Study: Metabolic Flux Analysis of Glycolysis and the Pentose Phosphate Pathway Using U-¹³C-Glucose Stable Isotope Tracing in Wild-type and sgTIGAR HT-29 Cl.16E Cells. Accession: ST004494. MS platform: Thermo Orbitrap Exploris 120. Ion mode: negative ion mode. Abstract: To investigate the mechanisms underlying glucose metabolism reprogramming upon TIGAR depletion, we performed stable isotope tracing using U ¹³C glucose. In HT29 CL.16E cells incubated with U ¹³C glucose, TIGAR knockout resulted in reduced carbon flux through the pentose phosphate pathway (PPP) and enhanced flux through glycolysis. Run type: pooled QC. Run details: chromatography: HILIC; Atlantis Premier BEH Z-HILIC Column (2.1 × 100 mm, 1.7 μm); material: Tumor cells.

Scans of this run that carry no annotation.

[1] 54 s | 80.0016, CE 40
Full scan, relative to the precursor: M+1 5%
{"mz": 71.4856, "int": 3}  {"mz": 71.9101, "int": 3}  {"mz": 80.0016, "int": 100}

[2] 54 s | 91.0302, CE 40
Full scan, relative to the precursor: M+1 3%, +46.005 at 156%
{"mz": 50.0037, "int": 33}  {"mz": 91.0302, "int": 100}

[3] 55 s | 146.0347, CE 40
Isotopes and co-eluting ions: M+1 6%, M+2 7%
{"mz": 61.9884, "int": 100}  {"mz": 66.0098, "int": 26}  {"mz": 92.0133, "int": 6}  {"mz": 118.0163, "int": 6}  {"mz": 119.0241, "int": 7}  {"mz": 146.0365, "int": 24}

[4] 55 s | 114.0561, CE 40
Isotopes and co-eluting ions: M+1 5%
{"mz": 52.4014, "int": 6}  {"mz": 66.1412, "int": 5}  {"mz": 114.0561, "int": 100}

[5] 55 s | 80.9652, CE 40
{"mz": 80.9168, "int": 16}  {"mz": 80.9652, "int": 100}  {"mz": 81.0050, "int": 2}

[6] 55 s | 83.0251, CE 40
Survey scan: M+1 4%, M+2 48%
{"mz": 55.0191, "int": 8}  {"mz": 83.0251, "int": 100}

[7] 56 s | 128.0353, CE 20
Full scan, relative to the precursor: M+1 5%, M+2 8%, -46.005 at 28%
{"mz": 59.6214, "int": 4}  {"mz": 94.8240, "int": 4}  {"mz": 128.0355, "int": 100}

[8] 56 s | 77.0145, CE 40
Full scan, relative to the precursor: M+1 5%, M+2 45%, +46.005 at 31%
{"mz": 53.1418, "int": 100}

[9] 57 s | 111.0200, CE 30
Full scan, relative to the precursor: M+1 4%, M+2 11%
{"mz": 111.0002, "int": 18}  {"mz": 111.0102, "int": 22}  {"mz": 111.0199, "int": 100}  {"mz": 111.0580, "int": 13}

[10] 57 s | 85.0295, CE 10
{"mz": 57.9936, "int": 23}  {"mz": 85.0294, "int": 100}

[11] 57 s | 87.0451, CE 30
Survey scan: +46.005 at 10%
{"mz": 66.1861, "int": 28}  {"mz": 87.0454, "int": 100}

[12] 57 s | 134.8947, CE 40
{"mz": 66.0098, "int": 25}  {"mz": 92.0255, "int": 3}  {"mz": 93.0207, "int": 11}  {"mz": 99.9259, "int": 4}  {"mz": 107.0494, "int": 1}  {"mz": 108.0316, "int": 13}  {"mz": 134.8948, "int": 100}
